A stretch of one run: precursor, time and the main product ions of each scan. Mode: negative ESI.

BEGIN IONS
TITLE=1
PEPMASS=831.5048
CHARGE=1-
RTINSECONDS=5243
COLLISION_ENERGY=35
241.120 185
255.316 508
277.256 242
278.113 113
297.015 205
298.102 62
315.234 90
391.285 570
392.426 222
413.159 119
414.356 48
553.277 999
554.406 599
571.322 255
572.384 160
575.265 200
576.217 160
593.416 74
594.550 44
771.503 140
772.454 124
786.609 53
END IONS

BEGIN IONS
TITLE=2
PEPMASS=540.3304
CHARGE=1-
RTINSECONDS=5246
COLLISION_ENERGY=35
480.336 999
END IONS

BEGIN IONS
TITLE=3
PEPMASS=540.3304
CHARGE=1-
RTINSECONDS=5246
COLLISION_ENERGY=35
480.333 999
END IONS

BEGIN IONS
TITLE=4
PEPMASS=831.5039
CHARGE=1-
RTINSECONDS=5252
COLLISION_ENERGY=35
241.102 161
242.138 22
255.298 729
277.213 240
278.290 55
297.153 174
297.969 21
315.071 38
391.239 779
392.263 208
413.288 126
414.273 34
553.318 999
554.432 627
571.419 258
572.368 147
575.438 268
576.378 76
771.320 134
772.448 75
786.549 34
END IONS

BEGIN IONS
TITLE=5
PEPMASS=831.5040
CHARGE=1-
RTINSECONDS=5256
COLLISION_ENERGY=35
241.087 165
255.248 458
259.085 32
277.218 307
297.175 206
315.186 32
391.335 538
413.301 131
553.318 980
571.423 208
575.271 223
593.355 45
770.444 999
771.581 236
END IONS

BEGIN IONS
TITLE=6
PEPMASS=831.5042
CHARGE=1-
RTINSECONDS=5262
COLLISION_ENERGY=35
241.101 145
255.250 419
277.233 195
297.116 154
315.212 31
391.307 484
409.157 31
413.167 81
553.377 999
571.276 205
575.314 257
593.327 33
770.458 743
771.447 255
END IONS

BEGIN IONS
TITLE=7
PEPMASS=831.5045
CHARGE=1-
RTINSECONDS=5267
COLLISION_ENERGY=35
240.966 186
277.271 217
297.148 190
315.294 23
391.300 525
409.369 21
413.226 116
553.311 982
571.410 286
575.205 228
593.343 39
770.537 999
771.612 253
END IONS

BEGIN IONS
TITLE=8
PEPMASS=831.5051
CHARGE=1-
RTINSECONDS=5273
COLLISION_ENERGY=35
241.063 226
255.311 462
277.276 178
297.101 154
298.100 35
314.971 29
391.202 438
392.302 264
413.140 61
414.350 53
552.733 25
553.352 999
554.413 589
571.346 241
572.382 129
575.398 168
576.389 37
593.304 27
594.607 35
771.499 234
772.597 72
786.538 32
END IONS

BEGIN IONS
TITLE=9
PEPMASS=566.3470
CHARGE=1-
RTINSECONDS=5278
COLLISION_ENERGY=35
281.356 22
506.288 999
END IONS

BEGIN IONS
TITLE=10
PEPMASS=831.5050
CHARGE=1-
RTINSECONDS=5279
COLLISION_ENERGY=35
241.044 234
242.017 34
255.302 481
277.272 222
278.338 57
297.082 148
298.198 29
391.256 649
392.342 170
413.241 83
414.247 39
553.319 999
554.324 404
571.299 257
572.413 78
575.241 200
576.361 94
593.526 30
594.404 32
771.166 65
771.955 39
772.759 58
END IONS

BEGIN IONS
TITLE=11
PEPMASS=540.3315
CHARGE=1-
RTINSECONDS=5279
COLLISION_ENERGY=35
480.340 999
END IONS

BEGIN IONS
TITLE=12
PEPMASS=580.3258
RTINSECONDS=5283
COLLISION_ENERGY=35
347.396 70
365.302 103
562.360 999
END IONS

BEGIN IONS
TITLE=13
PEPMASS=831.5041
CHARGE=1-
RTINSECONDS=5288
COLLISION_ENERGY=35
241.086 179
255.313 519
277.324 229
279.340 22
297.094 136
315.142 22
391.237 577
409.374 24
413.334 70
553.306 999
571.441 262
575.287 233
770.458 688
771.515 232
END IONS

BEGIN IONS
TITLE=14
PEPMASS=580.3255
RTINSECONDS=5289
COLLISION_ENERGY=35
347.325 56
365.372 80
562.362 999
END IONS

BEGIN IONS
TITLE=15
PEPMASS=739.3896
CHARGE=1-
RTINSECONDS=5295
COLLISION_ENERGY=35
249.235 68
279.310 65
461.276 60
631.027 41
692.827 44
693.470 999
END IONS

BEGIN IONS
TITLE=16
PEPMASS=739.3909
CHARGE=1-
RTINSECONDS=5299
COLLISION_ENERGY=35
249.300 81
280.263 25
461.289 39
511.485 25
630.973 22
693.315 999
695.176 21
END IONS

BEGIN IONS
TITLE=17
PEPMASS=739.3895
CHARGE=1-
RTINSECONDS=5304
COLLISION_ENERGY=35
249.182 37
279.285 79
461.321 72
631.041 54
693.366 999
721.421 31
END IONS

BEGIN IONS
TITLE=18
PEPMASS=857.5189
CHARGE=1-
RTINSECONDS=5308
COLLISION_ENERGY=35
241.035 132
258.930 51
277.194 38
279.328 866
281.183 112
297.005 145
415.190 636
417.315 25
479.022 38
564.204 48
569.063 22
577.397 999
579.551 110
595.387 275
752.718 29
755.602 26
788.860 26
795.394 46
796.989 56
797.642 46
814.351 29
839.603 43
END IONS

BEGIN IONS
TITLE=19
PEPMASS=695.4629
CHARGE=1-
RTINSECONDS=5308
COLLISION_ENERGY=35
279.221 999
367.399 20
415.207 877
431.412 22
433.226 412
461.313 60
462.406 21
463.231 35
552.351 21
630.472 37
631.106 408
633.341 22
637.905 23
677.102 74
END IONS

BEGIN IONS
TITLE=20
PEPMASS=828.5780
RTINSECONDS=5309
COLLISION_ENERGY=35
764.001 38
768.447 999
781.995 30
782.621 25
END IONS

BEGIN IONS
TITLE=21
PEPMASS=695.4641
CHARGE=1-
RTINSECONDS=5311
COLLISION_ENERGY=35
279.286 999
415.243 665
433.264 310
435.121 27
441.468 33
463.220 26
630.992 323
635.592 45
END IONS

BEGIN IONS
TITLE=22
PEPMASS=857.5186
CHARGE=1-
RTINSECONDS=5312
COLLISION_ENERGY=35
241.149 98
279.293 645
297.214 148
298.138 33
414.732 49
415.339 379
577.311 999
579.459 61
594.919 75
595.552 98
596.998 28
627.711 22
790.272 23
797.485 25
799.720 26
803.526 58
811.428 83
821.591 31
837.286 34
838.825 22
839.672 75
END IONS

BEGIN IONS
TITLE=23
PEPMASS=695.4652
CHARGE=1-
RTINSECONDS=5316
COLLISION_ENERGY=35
277.243 24
279.278 999
415.239 899
432.755 28
433.358 276
461.085 35
630.972 440
651.124 29
677.449 54
END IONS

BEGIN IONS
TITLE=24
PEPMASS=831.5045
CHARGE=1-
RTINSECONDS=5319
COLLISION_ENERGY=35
241.096 142
255.316 503
277.297 236
297.021 141
315.041 31
391.346 494
409.288 24
413.297 86
553.291 999
571.427 219
575.387 233
593.471 48
770.527 529
771.506 297
END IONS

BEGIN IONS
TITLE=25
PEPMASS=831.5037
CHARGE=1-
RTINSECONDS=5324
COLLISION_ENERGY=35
241.062 159
277.272 255
297.116 165
315.043 28
391.344 446
413.286 77
552.799 39
553.408 999
571.353 187
575.331 190
593.461 28
770.479 540
771.557 249
END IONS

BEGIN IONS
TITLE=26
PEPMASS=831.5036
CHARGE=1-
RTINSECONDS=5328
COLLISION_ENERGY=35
241.105 173
255.242 437
277.243 176
279.302 23
297.165 146
315.225 26
391.299 452
413.184 85
553.390 999
571.383 219
575.411 241
593.367 35
770.478 684
771.486 210
END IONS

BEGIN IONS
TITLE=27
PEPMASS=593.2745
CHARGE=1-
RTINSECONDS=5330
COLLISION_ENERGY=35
223.073 258
240.977 652
284.124 65
299.226 241
315.194 999
333.179 63
339.149 38
391.305 29
429.240 23
461.159 45
473.326 44
487.873 26
503.278 35
508.620 28
521.592 27
531.590 24
533.529 25
547.259 34
549.545 65
557.692 39
575.555 93
577.343 45
END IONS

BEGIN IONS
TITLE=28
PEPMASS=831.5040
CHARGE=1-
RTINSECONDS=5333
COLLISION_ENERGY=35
241.105 220
255.246 541
259.163 26
277.176 192
278.229 54
297.097 163
315.148 60
391.267 524
392.330 132
409.286 34
413.276 139
414.255 27
553.318 999
554.393 441
571.376 225
572.435 51
575.374 177
576.456 101
593.375 30
771.317 65
772.671 38
END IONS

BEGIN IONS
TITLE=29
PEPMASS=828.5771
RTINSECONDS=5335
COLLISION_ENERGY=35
767.874 72
768.607 999
END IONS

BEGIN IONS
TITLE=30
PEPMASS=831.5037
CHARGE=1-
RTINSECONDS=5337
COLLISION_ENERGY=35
241.062 136
242.038 31
255.236 444
256.294 132
277.180 233
297.123 157
391.213 436
392.274 163
413.350 118
414.374 29
553.263 999
554.364 431
571.219 240
572.463 103
575.334 174
576.333 87
593.248 38
770.880 24
771.545 77
END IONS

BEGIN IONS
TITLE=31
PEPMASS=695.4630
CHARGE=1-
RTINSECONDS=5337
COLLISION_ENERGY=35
249.155 25
253.132 24
277.254 38
279.270 999
415.238 745
417.370 29
432.748 54
433.348 227
445.311 45
463.160 104
631.050 390
651.174 34
675.471 25
677.590 41
END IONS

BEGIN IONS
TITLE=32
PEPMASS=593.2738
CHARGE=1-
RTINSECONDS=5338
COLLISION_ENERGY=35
223.057 324
241.031 554
245.301 26
299.243 250
315.132 999
333.100 180
391.320 28
393.246 26
397.438 120
425.517 33
473.087 117
501.156 36
503.245 27
509.480 54
525.803 27
533.402 40
545.291 35
547.319 102
549.289 69
551.306 27
575.118 109
577.670 70
END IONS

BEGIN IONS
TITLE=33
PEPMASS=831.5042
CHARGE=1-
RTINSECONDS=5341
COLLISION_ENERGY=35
240.958 212
242.086 31
256.255 198
277.313 239
297.137 181
298.141 33
315.186 32
391.242 739
392.325 141
409.283 34
413.262 127
414.218 50
553.259 999
554.367 482
571.315 244
572.270 151
575.271 267
576.261 159
593.169 64
771.459 132
772.462 47
END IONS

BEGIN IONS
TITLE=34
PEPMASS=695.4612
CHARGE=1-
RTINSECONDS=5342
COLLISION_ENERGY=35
249.235 58
277.200 37
279.312 999
414.322 20
415.203 924
416.697 45
417.490 42
433.323 389
445.304 31
461.069 29
463.198 274
631.068 497
649.474 31
651.294 66
677.097 103
END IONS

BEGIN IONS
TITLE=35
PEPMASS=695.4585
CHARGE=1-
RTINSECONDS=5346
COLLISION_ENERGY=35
227.114 48
249.304 149
253.091 35
413.171 65
415.320 999
417.361 57
432.778 102
433.386 445
441.311 22
445.318 47
461.550 89
462.436 47
463.290 167
630.973 533
649.620 24
651.294 77
677.676 76
END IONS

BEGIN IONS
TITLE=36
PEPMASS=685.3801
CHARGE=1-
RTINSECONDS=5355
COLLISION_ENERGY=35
249.286 362
255.227 107
277.307 122
278.283 97
279.281 344
389.314 31
407.233 68
423.186 98
448.238 59
485.068 65
621.284 55
638.448 122
639.172 999
641.265 23
667.116 78
END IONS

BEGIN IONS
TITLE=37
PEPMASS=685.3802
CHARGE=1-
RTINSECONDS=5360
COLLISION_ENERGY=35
249.202 348
255.169 67
277.241 58
278.336 42
279.326 259
389.204 65
407.242 106
423.393 69
447.470 21
485.054 62
638.477 82
639.116 999
639.757 20
641.698 26
667.231 27
END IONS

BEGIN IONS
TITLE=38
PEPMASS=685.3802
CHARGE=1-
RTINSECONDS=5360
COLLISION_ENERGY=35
249.189 191
255.228 251
278.019 64
279.229 999
280.298 108
295.291 27
334.182 26
390.329 39
391.402 71
407.226 41
423.184 106
424.178 33
447.426 29
448.322 29
485.149 168
486.149 104
614.291 33
622.681 39
639.064 458
640.109 809
653.923 26
669.429 71
END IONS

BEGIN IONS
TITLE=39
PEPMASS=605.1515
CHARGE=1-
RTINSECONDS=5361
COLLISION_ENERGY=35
225.285 21
269.146 999
311.186 62
443.094 67
455.200 27
473.152 267
545.215 279
563.259 706
END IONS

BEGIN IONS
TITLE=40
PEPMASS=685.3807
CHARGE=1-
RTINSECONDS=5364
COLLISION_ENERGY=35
249.164 253
255.310 53
277.153 32
278.257 65
389.280 35
407.159 89
423.437 25
485.163 82
638.535 130
639.225 999
END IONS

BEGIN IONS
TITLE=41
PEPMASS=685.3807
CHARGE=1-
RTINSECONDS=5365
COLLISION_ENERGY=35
227.132 74
249.207 305
253.158 40
255.307 282
278.335 52
279.270 830
280.252 84
390.076 76
408.083 90
409.359 55
423.443 232
449.308 30
485.427 47
518.175 29
621.525 37
639.065 421
640.191 999
642.463 30
650.266 37
653.993 44
655.898 46
668.506 30
END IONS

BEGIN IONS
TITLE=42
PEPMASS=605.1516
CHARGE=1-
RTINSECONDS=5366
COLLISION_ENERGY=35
269.045 999
311.120 25
443.270 42
473.220 262
545.205 287
563.124 610
587.144 20
END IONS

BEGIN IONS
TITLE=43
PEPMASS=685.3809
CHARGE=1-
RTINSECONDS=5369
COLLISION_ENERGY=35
235.066 30
253.116 23
255.286 247
276.895 33
390.080 26
403.918 27
406.982 41
408.227 79
423.342 109
424.347 74
431.240 42
481.269 60
485.202 22
486.251 43
626.695 49
639.107 747
640.229 999
646.699 41
651.412 22
668.242 88
END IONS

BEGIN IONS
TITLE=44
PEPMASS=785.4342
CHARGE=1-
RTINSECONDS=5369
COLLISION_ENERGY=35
240.987 114
249.233 126
349.307 75
430.187 79
454.285 842
455.109 999
457.188 71
483.553 95
503.557 103
516.334 88
638.475 62
687.451 67
697.466 170
698.215 129
700.994 75
707.436 374
731.630 134
740.457 91
741.319 96
749.396 856
765.172 144
767.490 211
END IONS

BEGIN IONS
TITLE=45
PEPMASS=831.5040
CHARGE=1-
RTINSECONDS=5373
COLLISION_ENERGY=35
241.087 208
242.024 24
255.263 534
259.098 35
277.274 271
278.347 64
297.065 152
315.223 22
391.275 493
392.336 155
413.246 73
414.370 31
553.350 999
554.331 340
571.351 215
572.380 71
575.345 195
576.396 90
593.342 31
771.482 86
END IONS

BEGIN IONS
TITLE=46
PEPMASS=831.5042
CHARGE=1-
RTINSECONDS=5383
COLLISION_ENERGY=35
241.039 185
255.323 558
297.026 184
315.141 46
391.253 528
409.336 28
413.322 91
553.281 999
571.386 248
575.337 230
593.290 33
770.504 679
771.476 216
END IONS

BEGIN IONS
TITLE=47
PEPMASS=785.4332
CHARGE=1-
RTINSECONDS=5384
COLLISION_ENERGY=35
267.206 325
378.765 57
425.280 104
440.225 73
454.221 925
455.260 999
457.258 292
461.289 65
475.477 57
479.388 91
515.102 60
605.401 73
627.286 91
706.458 99
707.345 977
709.589 108
727.418 131
741.255 217
748.508 250
749.380 533
757.598 65
767.510 285
END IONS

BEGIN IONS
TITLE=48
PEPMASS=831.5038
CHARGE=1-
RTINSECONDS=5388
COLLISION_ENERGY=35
241.120 206
255.292 522
277.286 241
297.069 220
315.153 37
391.340 624
413.118 127
553.324 999
571.424 285
575.303 322
593.457 22
770.450 558
771.561 289
END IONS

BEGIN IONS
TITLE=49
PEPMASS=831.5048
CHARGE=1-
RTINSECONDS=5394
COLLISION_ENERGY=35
241.101 149
255.285 473
277.315 182
297.112 131
315.116 25
391.282 527
413.329 118
553.296 999
571.462 229
575.400 259
770.430 473
771.464 209
END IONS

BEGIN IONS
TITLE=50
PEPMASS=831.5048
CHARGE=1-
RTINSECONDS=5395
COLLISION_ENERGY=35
241.072 199
255.269 559
277.272 184
278.304 65
297.139 158
298.061 22
314.992 35
391.298 522
392.315 155
409.478 31
413.277 64
553.315 999
554.384 507
571.400 221
572.376 121
575.321 226
576.405 84
771.296 84
772.490 53
END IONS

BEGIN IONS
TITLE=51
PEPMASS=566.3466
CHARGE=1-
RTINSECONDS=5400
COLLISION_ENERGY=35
506.285 999
END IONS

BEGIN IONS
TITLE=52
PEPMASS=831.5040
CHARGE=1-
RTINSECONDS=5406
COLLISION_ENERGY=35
241.154 206
255.271 454
277.252 228
278.333 48
296.989 186
315.154 32
391.279 543
392.361 132
409.285 22
413.197 87
414.238 33
553.316 999
554.413 245
571.366 224
572.402 80
575.380 234
576.474 80
593.439 32
771.432 79
END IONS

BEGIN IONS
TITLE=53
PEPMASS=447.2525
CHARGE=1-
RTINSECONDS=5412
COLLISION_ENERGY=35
279.269 999
END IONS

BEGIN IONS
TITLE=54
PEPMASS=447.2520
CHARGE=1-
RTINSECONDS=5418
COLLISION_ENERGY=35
279.285 999
END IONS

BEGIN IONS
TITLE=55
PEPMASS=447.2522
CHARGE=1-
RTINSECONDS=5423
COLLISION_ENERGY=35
279.244 999
END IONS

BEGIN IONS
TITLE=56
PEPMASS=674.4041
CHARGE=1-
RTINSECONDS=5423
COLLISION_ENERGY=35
215.212 869
255.301 42
279.292 999
391.469 23
392.105 23
394.189 43
412.454 40
476.419 533
638.036 26
END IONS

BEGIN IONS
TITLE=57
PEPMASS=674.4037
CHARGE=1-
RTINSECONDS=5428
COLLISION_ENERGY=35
195.959 27
215.147 999
392.792 34
394.189 30
458.362 73
476.315 512
606.218 20
614.584 23
655.789 39
656.556 24
END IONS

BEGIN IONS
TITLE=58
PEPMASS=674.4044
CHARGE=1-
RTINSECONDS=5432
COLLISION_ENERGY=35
215.097 893
279.315 999
394.321 79
412.183 32
458.323 23
476.408 418
END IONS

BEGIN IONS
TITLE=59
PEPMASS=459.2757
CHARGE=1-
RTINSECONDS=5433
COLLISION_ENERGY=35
145.074 999
162.962 42
313.348 92
441.240 106
443.429 90
END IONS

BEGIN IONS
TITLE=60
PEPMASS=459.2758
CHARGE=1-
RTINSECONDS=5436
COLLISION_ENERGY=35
144.974 999
162.878 32
313.213 107
383.183 21
414.963 26
441.408 92
443.430 55
END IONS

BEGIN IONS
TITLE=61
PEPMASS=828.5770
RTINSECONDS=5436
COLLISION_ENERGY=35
279.282 23
768.451 999
782.217 38
END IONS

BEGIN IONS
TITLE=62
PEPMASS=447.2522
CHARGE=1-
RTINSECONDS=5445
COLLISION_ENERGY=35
279.263 999
END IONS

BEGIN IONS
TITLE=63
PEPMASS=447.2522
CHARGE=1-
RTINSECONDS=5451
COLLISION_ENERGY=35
279.275 999
END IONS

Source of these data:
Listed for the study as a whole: Petroselinum crispum, blank sample
Acquired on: LTQ-FT (Thermo Fisher Scientific)
This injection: tissue: shoot; organism: Petroselinum crispum; treatment: greenhouse grown, 34S labeled
Study: LC-MS analysis of parsley
Accession: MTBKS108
